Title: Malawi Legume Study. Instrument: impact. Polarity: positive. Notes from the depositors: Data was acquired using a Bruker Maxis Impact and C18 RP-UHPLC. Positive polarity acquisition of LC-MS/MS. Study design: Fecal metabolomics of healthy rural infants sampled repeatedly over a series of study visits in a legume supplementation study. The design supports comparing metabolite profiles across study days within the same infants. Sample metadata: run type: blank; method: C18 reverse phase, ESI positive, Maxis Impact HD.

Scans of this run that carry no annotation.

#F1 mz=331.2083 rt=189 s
116.9851 20
121.1003 14
149.0578 100
162.1080 28
172.0417 20
185.0076 20
202.9532 21
223.8777 15
224.1458 16
253.0539 16
259.0899 18
266.9521 15
278.0531 26
288.9650 19
289.2319 15
290.9500 18
291.0778 29
303.1890 20
308.9339 37
327.8035 28
329.0742 18
329.2017 58

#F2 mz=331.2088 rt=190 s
98.9806 5
131.0676 6
149.0599 46
184.0327 11
190.8937 5
191.0478 9
204.0892 8
204.9718 11
254.9893 6
257.1542 6
264.8945 6
265.0839 7
274.8917 7
286.8895 6
286.9422 7
287.1339 5
295.0658 5
299.9141 7
321.0854 8
328.2117 6
329.1902 12
331.2101 100

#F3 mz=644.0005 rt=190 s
136.9198 5
197.0075 6
214.9899 6
220.8723 6
303.1776 6
315.6893 6
332.2058 6
359.2527 5
450.4158 6
458.3751 5
471.2274 5
484.3475 5
536.4194 6
541.0966 6
548.9491 6
602.0055 6
602.0599 7
610.0608 6
613.2949 7
622.0389 5
641.0111 22
644.0071 100

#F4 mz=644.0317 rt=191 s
126.0641 29
263.9576 29
299.9487 32
373.9629 45
374.9260 35
380.2004 39
393.9769 32
417.0569 32
420.9779 40
454.8875 37
455.2335 29
455.9421 40
483.1112 33
524.8143 29
555.7316 36
580.9948 39
582.0186 56
602.0469 73
604.0312 33
609.3093 32
640.9994 100
641.4987 92

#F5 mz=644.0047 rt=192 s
165.1687 5
232.9915 5
270.9188 3
317.0359 3
339.1377 3
375.9803 4
378.9386 3
438.8874 3
442.0067 3
455.9876 4
471.9120 3
489.0008 3
564.8760 3
571.0300 5
574.1630 3
580.3259 3
602.0311 7
615.0781 3
629.2916 3
640.9036 6
641.0092 17
644.0109 100

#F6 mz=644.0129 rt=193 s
155.0796 5
166.9381 3
215.0123 3
271.9357 4
330.8759 3
389.1120 3
402.8793 4
504.9056 4
506.8750 4
509.1043 3
516.1575 4
516.8403 3
532.4964 4
562.4211 3
568.3943 4
584.6011 3
585.4118 3
602.0398 16
605.4482 3
622.0332 4
641.0093 13
644.0084 100

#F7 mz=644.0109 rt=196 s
212.9129 9
229.2339 7
238.9088 5
245.9361 9
267.9954 7
282.0066 7
287.9470 5
293.9235 7
310.1451 7
364.9217 6
366.9850 7
430.4567 9
438.0467 6
459.3549 5
460.8639 6
508.3005 5
529.5192 9
540.0094 7
569.9630 6
602.0323 9
641.0035 19
644.0110 100

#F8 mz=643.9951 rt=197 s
140.0545 42
162.9683 45
257.1071 45
293.9627 55
296.9242 39
313.0897 46
370.8242 41
407.0475 46
434.8911 55
456.9986 49
486.0551 44
500.9826 54
551.0569 45
574.6331 52
582.0134 46
602.0242 100
612.7963 45
622.0336 46
634.2772 52
634.8480 54
641.0560 65
641.3500 44

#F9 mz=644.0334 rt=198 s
84.9639 49
160.9174 47
179.1155 59
198.9496 42
205.0512 59
222.9062 49
225.9307 60
238.8971 49
249.0146 43
275.1221 43
336.0392 64
343.0849 53
344.9608 81
375.9265 43
441.8934 43
466.4376 57
531.9608 45
575.0466 45
586.3452 68
602.0220 100
622.0151 70
641.4182 53

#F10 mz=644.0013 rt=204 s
141.9272 49
202.9902 40
378.9242 37
380.9464 36
385.1757 40
443.8972 43
494.8616 53
499.9995 39
502.9653 46
511.4997 37
538.3225 36
544.1826 44
556.5248 36
558.7163 40
567.9627 54
581.4034 37
591.4348 37
602.0264 37
610.4448 37
640.9984 100
642.0186 83
642.3590 41

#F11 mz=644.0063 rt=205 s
144.1060 4
175.0917 7
242.9874 4
254.0578 4
264.0916 6
271.0722 4
374.4089 4
382.0045 4
435.0637 4
446.3437 4
521.9514 4
538.5673 4
551.4089 5
562.8809 4
567.0154 4
591.9672 4
597.0289 5
602.0214 11
618.0203 5
633.8336 5
640.9924 11
644.0112 100

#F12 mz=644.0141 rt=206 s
227.1120 7
262.8472 5
370.9906 4
393.9742 4
426.8280 4
432.9042 5
433.4512 4
458.0481 4
462.0340 5
467.0313 4
484.9709 4
513.8840 4
524.8212 4
534.4551 8
536.6491 4
572.8033 5
575.0023 5
602.0358 15
603.6557 5
637.9834 5
641.0060 15
644.0097 100

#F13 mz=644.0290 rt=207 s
207.0415 25
223.0386 19
315.9507 22
333.4041 20
365.0447 20
379.9551 29
397.9780 26
461.0675 24
490.2243 20
508.0627 24
567.4780 23
577.5432 25
577.9701 24
590.0393 22
592.3829 22
600.0640 21
602.0093 19
614.0041 23
617.9736 27
640.9979 100
641.8367 28
642.3068 19

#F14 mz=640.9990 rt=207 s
210.9907 24
213.1616 17
223.1138 18
286.9485 17
290.9324 17
333.9653 22
337.2075 18
442.9182 23
451.9259 17
459.2185 18
488.1676 36
495.0360 17
500.9076 23
512.3699 22
533.3549 17
570.9296 18
586.9109 17
596.3462 20
602.0174 100
630.6786 17
635.9991 22
641.0021 60

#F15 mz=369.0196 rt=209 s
118.9800 53
121.0940 58
185.0474 62
192.0177 60
219.0195 62
227.9712 53
242.8674 56
247.1135 64
247.9333 89
257.1395 53
282.8773 64
285.8972 78
290.2075 62
295.9638 71
308.9986 60
323.3882 100
336.1854 60
339.2353 69
348.9978 100
351.0214 64
358.0011 62
367.1402 62

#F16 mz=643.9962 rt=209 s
130.1263 57
152.8934 60
185.9458 60
209.0673 68
212.0718 60
247.0902 60
339.2122 62
387.8513 60
412.3429 62
461.9178 79
473.0193 60
482.2103 72
540.4705 70
602.0057 64
602.0394 70
616.9918 60
623.0283 60
636.3315 68
640.9930 100
641.0342 85
641.4852 60
642.2474 60

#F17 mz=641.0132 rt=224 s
129.0971 55
133.0612 55
264.8835 55
265.9462 58
268.9583 73
269.9995 55
270.1233 55
289.0262 85
324.8969 58
327.9959 85
368.0633 63
387.8853 73
397.6516 63
466.9564 58
515.1497 73
526.9602 60
534.4156 55
546.8104 63
576.9048 58
583.8113 63
615.5974 100
629.5330 88

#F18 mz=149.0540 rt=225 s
97.1075 73
105.0375 100
106.0401 73
131.0039 43
131.9149 48
131.9309 50
132.0017 41
136.0468 50

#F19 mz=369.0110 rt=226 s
188.0096 60
193.0954 60
215.9458 66
246.2325 50
262.0141 50
266.9913 52
269.9913 76
271.9326 56
296.9545 64
297.9864 100
299.9950 68
300.0319 56
313.9327 78
326.0127 56
330.3764 50
333.0600 64
333.2423 52
339.7819 70
340.0059 60
342.9605 68
347.9711 58
366.9382 52

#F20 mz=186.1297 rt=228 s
75.0262 11
121.0742 7
123.1158 8
127.0889 13
138.9896 10
142.0836 8
144.0646 4
145.1032 12
146.9621 4
162.0590 12
163.0735 5
163.1143 100
164.1239 9
165.0203 8
167.0658 5
167.1363 8
168.0990 7
178.0245 4
181.0132 15
181.1231 22
181.9526 6
182.1230 6

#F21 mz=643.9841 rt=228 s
226.0362 59
302.3533 56
309.8518 56
329.9616 44
344.9730 57
363.1133 48
390.0981 52
392.9775 100
400.9926 56
403.8798 57
427.0304 46
461.1531 67
519.9644 54
545.9727 46
576.3171 50
582.0074 50
591.9433 61
592.8722 48
605.6780 54
606.4159 54
619.0336 69
641.0176 46

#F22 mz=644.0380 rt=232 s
180.9294 17
208.0513 12
343.9503 13
372.0000 18
392.8993 19
393.1424 15
431.9753 12
467.9237 12
478.0048 14
479.2746 12
489.4238 16
494.9862 12
515.2536 15
539.9638 14
545.3489 14
590.1959 15
597.9293 17
602.0251 16
619.7023 15
641.0074 100
641.4846 13
642.2734 16

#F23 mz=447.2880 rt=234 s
99.9678 56
100.9577 56
113.0058 76
134.9276 54
160.9227 100
182.0007 95
189.0659 54
189.1694 51
191.0214 56
266.9154 56
274.9271 61
275.0970 56
322.9258 63
338.1691 66
340.8683 54
358.9057 68
374.3911 61
377.0080 61
386.0533 56
401.6903 61
418.9036 59
435.0843 88

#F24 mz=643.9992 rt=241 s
122.0743 46
133.9730 38
150.0121 43
152.9301 41
190.9706 48
199.9353 41
339.8515 49
458.6873 41
467.9987 51
472.2589 41
480.8641 42
518.4438 43
528.9970 51
538.0040 41
556.0566 57
572.5170 38
587.2297 42
594.4565 41
599.6917 46
600.6387 61
626.4963 49
641.0076 100

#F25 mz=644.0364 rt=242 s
141.0695 75
194.0889 77
202.0823 62
278.9451 58
295.9555 58
320.8440 60
339.0150 60
375.0020 60
375.7652 55
389.9010 62
452.5484 68
479.3799 68
480.4747 62
486.1616 73
526.7512 60
549.3193 62
587.1131 58
593.4050 95
594.9305 60
602.0099 73
624.4544 62
634.9698 100

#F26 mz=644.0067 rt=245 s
129.1018 7
136.0081 9
242.9861 7
249.1141 9
271.1772 8
315.1499 9
342.2081 10
353.0297 8
385.0896 11
403.0469 8
403.0821 8
417.0742 7
447.4226 7
516.8345 7
535.6255 12
538.7043 7
559.1471 9
580.9609 7
637.9750 8
641.0038 12
641.0629 7
644.0090 100

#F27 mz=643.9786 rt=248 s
99.9886 45
204.9635 57
212.0216 43
216.9512 43
246.9154 50
251.9802 48
255.0451 43
302.1052 40
350.0565 47
358.9565 60
398.9241 68
424.1889 43
429.0909 42
464.4597 53
493.0189 52
506.0352 100
548.8322 50
555.0647 58
562.9925 50
584.4520 50
622.0388 73
641.5017 58

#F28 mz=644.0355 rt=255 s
180.1553 65
210.8862 73
211.9388 86
335.9673 86
347.3461 76
371.2141 95
389.4508 81
414.8670 76
436.0167 81
468.2400 70
480.7560 92
483.2357 73
523.0299 70
531.1067 78
547.5132 89
556.9455 76
558.4856 73
560.3311 84
579.0182 78
601.0377 84
602.0250 100
642.2663 70

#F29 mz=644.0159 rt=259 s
191.0163 4
199.0015 5
265.8832 3
277.1257 3
305.1296 3
339.2170 4
429.4531 3
435.0019 3
437.1298 3
455.0086 3
506.8583 4
524.3259 4
540.4960 4
545.9984 3
580.9899 4
582.0086 5
602.0209 12
622.0241 3
623.0925 3
637.9718 5
641.5108 6
644.0093 100

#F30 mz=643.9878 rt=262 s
187.0179 65
198.0146 74
201.8761 60
270.0492 58
317.0608 60
328.0741 63
334.0824 84
339.2156 74
374.9734 84
388.8914 67
454.0081 63
464.9436 63
504.2184 70
540.0184 63
569.2972 60
620.2417 60
622.0272 77
623.0375 74
634.5895 65
640.9879 100
641.0497 70
641.5121 77

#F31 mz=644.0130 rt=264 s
170.9631 9
195.0207 8
246.9132 9
249.9486 8
261.0356 8
285.0720 8
386.8714 8
412.8614 8
475.9234 8
499.2270 8
500.0779 9
504.9468 10
552.9155 9
561.9993 7
564.5054 10
571.0901 9
571.3328 8
573.4691 7
581.9531 7
599.3614 12
606.8747 8
644.0150 100

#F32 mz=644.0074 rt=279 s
229.1179 9
270.0081 8
322.1386 8
326.8924 8
348.1883 8
421.1526 8
427.2216 13
497.5551 8
497.7012 9
517.4933 11
539.9789 8
542.3835 11
543.5714 8
556.9609 8
574.6754 8
577.5057 8
586.5013 11
593.6589 10
619.0331 21
640.9966 32
642.3026 9
644.0088 100

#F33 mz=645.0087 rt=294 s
136.9222 35
159.0285 40
159.1001 37
189.9608 43
219.0535 35
264.9009 40
291.0664 40
336.9225 32
368.2280 36
479.1897 33
500.5587 37
536.5536 31
587.9188 32
589.9630 39
594.9965 40
602.0167 40
602.9462 33
603.0156 36
603.4798 33
619.4884 32
627.0207 36
645.0158 100

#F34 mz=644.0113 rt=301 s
137.0025 7
194.1163 6
216.8898 8
218.0074 7
247.0733 6
270.9294 5
358.8519 5
381.3310 6
416.9149 5
459.8612 7
460.0042 7
488.4346 5
491.0268 7
498.7120 7
520.0751 7
571.2595 10
601.0315 5
602.0297 7
636.1547 7
640.9958 7
641.4897 7
644.0139 100

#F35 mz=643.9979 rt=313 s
99.9906 44
109.0240 61
137.0087 46
245.0197 59
259.1151 72
264.0740 56
264.9357 70
348.0956 41
391.1040 43
421.3445 41
467.0333 46
499.0038 54
502.8553 46
536.9045 48
555.2576 65
559.8076 46
587.3680 43
600.0112 41
603.0258 48
625.7132 61
637.0687 46
641.0048 100

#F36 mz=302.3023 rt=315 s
88.0422 8
148.8954 6
167.0209 6
184.0087 6
201.0055 8
209.9157 7
213.0575 9
233.0697 7
241.1921 6
256.8847 7
267.0456 6
273.0688 10
279.9815 6
284.2905 6
284.9624 9
285.3004 5
294.9836 7
299.0204 9
302.3039 100

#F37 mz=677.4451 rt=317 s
184.0778 7
239.0400 8
244.0520 7
267.8070 10
355.2147 7
374.2260 7
386.7324 7
388.8298 7
420.4436 7
426.3452 9
452.5549 12
492.9998 7
547.0015 7
551.3824 7
553.9099 7
562.6302 7
598.3311 10
599.3781 7
602.7748 7
626.4980 7
675.3331 7
677.4490 100

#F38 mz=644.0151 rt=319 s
129.1064 7
257.9992 5
456.0202 4
471.8910 4
506.9821 5
522.5135 5
534.9519 5
565.4554 4
568.2090 4
569.4087 8
576.1584 4
588.3181 5
597.4352 5
602.0332 10
606.0462 6
608.8792 4
610.0917 5
613.0213 5
623.9943 4
628.6783 6
641.0079 10
644.0126 100

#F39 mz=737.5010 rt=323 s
143.0528 4
168.8992 4
201.1240 5
281.9216 4
303.0711 5
354.1273 6
358.0048 4
381.1787 4
456.9885 4
480.5806 5
593.2209 5
596.9058 4
608.9281 5
608.9720 4
610.0464 5
627.7139 5
646.8758 5
681.6622 5
690.4188 5
690.9048 5
734.2930 8
737.5031 100

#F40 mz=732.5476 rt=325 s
172.9620 45
184.0759 100
193.1390 35
218.1329 37
233.1703 34
264.0310 39
266.9619 35
306.9271 49
329.9470 34
339.2801 34
411.8461 35
417.0607 35
521.5818 32
542.4515 39
564.0331 44
602.2755 41
645.3151 32
671.3068 34
704.4009 41
714.0178 35
715.7430 39
719.9557 32

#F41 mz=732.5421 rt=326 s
157.1001 42
184.0758 58
197.1128 34
233.1536 36
271.1510 33
291.2063 58
295.9515 43
323.2201 37
416.9179 34
435.0930 37
506.5931 42
523.2331 33
547.1294 43
580.9452 42
586.2006 33
593.9681 33
595.1233 34
638.4469 37
674.9362 47
711.0423 37
730.0378 37
732.5431 100

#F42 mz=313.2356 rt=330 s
79.0140 7
91.0573 6
105.0326 12
123.1206 6
127.1121 9
149.0598 100
150.0591 7
158.9933 8
181.0807 10
192.9426 6
225.9277 7
231.0543 10
260.0575 8
263.0818 7
275.0996 9
277.1209 5
281.1966 9
291.0754 5
301.0749 10
308.0334 7
311.2576 13
313.2312 52

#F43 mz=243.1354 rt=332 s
140.9971 5
175.0325 6
176.0320 6
201.0388 6
211.1438 5
219.0001 7
222.0793 6
224.1899 10
243.1367 100

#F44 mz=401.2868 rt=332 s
84.0866 16
95.0842 12
137.0042 8
145.0741 7
149.0364 10
159.0085 9
163.0174 7
170.9648 7
177.9799 8
229.9208 8
231.1706 8
285.9450 8
299.1336 8
308.1043 7
334.1017 9
357.2223 13
376.0438 13
387.2859 9
394.0202 8
399.1198 9
399.3091 20
401.2869 100

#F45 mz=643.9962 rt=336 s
136.9152 62
139.0379 76
160.9261 73
173.0202 76
195.0074 59
199.0539 59
206.9872 57
225.7942 65
262.9922 59
264.9627 100
274.9084 73
312.1935 73
332.1155 57
395.1718 57
426.8149 54
429.9075 57
443.7961 70
513.5083 68
549.0388 78
581.9973 68
591.5427 97
594.5015 92

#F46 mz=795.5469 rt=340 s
168.8620 2
184.0732 5
252.9695 3
277.0165 3
287.0067 2
296.1845 2
322.1164 3
372.0801 3
411.6598 2
464.0175 2
622.0197 3
650.5807 4
669.0534 3
710.0020 3
725.1252 2
729.9413 3
733.9512 2
750.0388 2
768.9601 2
774.5986 3
791.5982 5
795.5420 100

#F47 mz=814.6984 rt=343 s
98.9869 4
184.0730 100
235.0910 5
248.0523 4
282.1953 6
295.0836 5
328.8315 5
366.1408 4
419.0295 6
425.2765 8
458.7694 6
494.1212 7
535.4262 4
584.8336 4
627.5466 4
642.6483 6
673.0566 4
751.6153 5
774.2007 6
808.7187 4
811.5663 13
811.6148 7

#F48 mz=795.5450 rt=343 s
175.0589 2
184.0708 4
191.0014 2
257.1046 2
262.9166 3
268.8882 2
291.8628 2
292.9193 2
294.9264 2
349.9144 3
381.0794 2
536.3898 3
583.0179 3
658.9185 2
692.6415 2
706.0610 3
726.0751 3
751.0217 2
751.5433 3
791.3933 2
791.9478 3
795.5508 100

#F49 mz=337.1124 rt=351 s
172.8974 88
181.0788 62
183.0231 92
184.0781 85
192.9941 77
207.0959 92
221.1103 81
237.0327 77
272.1248 73
275.1168 73
281.2455 69
295.0443 81
313.2004 81
321.0432 73
329.9665 88
330.9324 100
334.9266 81
335.1985 77
335.3036 85

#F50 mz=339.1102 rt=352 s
85.1012 5
123.1156 5
191.0399 5
233.0832 4
262.7126 6
277.2427 3
317.1995 4
329.0008 5
336.9514 3
337.0635 10
337.1060 100
337.1682 3
337.2252 4
337.2783 4

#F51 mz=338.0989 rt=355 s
163.0236 41
222.8998 63
230.0038 61
230.9583 78
233.1312 46
250.0581 66
258.0464 100
259.0258 44
309.0561 41
320.1936 59
321.2262 39
323.1700 80
331.1824 98
331.2184 46
335.2045 49

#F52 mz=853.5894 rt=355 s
136.0117 4
173.0283 3
184.0703 9
224.0441 5
245.0220 3
336.3515 3
374.8264 3
434.8697 4
492.3886 3
658.6172 5
677.0297 5
714.7067 4
756.0521 4
772.0244 3
788.4847 4
790.9724 4
800.5374 4
835.0146 4
850.0542 5
850.6307 3
851.6728 5
853.5870 100

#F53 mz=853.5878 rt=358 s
98.9841 3
175.1378 3
184.0725 8
275.0505 4
333.1187 3
364.9962 3
387.0902 2
473.1712 3
589.0714 3
591.5419 5
719.0857 3
737.9528 3
758.0797 3
788.2015 3
789.7744 3
796.3093 2
807.8157 4
810.0085 3
817.0695 2
850.0624 3
851.6723 3
853.5904 100

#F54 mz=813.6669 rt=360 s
98.9876 3
121.0959 4
125.0013 11
184.0729 100
185.0737 6
195.1075 4
239.2392 4
327.1361 5
342.0335 4
413.8137 3
458.7462 7
553.0643 4
611.2145 3
616.0172 7
644.0151 5
677.0519 6
770.5418 3
792.9641 4
794.5612 3
809.4260 3
810.4111 3
813.6718 19

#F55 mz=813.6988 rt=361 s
86.0965 3
109.0292 3
184.0717 100
185.0777 12
202.1185 3
222.1508 3
225.0146 3
233.0170 3
263.2331 2
264.2623 3
294.9919 2
297.2071 3
317.1675 3
449.2282 2
508.0696 3
535.6969 3
558.9731 4
684.4885 3
724.7041 3
754.9797 3
776.4782 3
813.6877 18

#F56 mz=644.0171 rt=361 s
101.0977 6
173.0166 7
225.0151 6
241.1986 8
270.0031 6
281.0486 11
295.1280 8
302.9810 11
321.2927 6
322.1309 7
348.1755 7
366.9547 5
431.0730 6
449.5278 8
528.2275 6
536.8922 7
546.4617 6
572.7915 7
612.9496 6
629.3291 9
639.9640 6
644.0091 100

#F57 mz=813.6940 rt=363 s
86.0980 6
98.9848 3
125.0000 4
139.0218 2
184.0730 100
185.0743 7
282.8895 3
300.9024 2
358.8552 2
421.2245 2
500.2161 2
588.8927 2
710.8788 2
735.3300 3
748.6083 5
774.1934 2
787.0966 3
787.2581 2
811.5023 3
813.6908 16

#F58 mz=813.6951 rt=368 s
86.0927 3
125.0026 3
172.9475 3
184.0733 100
185.0806 8
186.0801 4
233.0267 3
239.9090 3
243.8672 2
264.2488 3
407.0614 2
501.5640 3
508.9899 3
560.0493 4
588.1000 2
592.8906 3
631.6443 3
769.0606 2
770.4907 2
781.9905 3
811.1568 3
813.6903 34

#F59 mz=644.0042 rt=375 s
80.9499 7
117.0935 9
127.0410 8
135.0000 7
140.0668 7
174.9756 8
177.0789 8
253.9090 10
317.0594 9
329.1369 10
450.8368 7
527.4519 8
540.3809 9
560.0468 7
590.0140 8
611.0165 8
612.0627 8
624.2262 7
640.4876 9
641.2772 8
641.4248 8
644.0126 100

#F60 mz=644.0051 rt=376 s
173.0181 52
242.9347 74
259.0390 57
308.2750 62
314.2737 64
337.1086 83
357.2390 76
378.2504 60
421.5022 98
430.7431 52
457.2407 62
467.2062 60
488.4404 69
491.9513 76
537.9146 57
550.7689 76
599.0305 100
599.3268 50
602.2972 50
620.0280 64
641.2614 69
641.9988 69

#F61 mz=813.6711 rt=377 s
86.0971 3
98.9834 2
104.1087 2
166.0570 3
168.0662 3
184.0287 3
184.0735 100
185.0754 10
264.2495 3
375.9236 3
417.1673 3
469.0050 2
501.9605 2
514.5573 3
579.1953 2
620.7700 2
634.9897 4
664.2948 3
707.3300 2
809.6317 2

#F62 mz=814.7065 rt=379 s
141.1467 2
184.0731 100
185.0768 3
378.1964 2
498.8763 2

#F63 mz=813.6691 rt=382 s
184.0732 100
185.0773 3
511.3392 2
552.5400 2
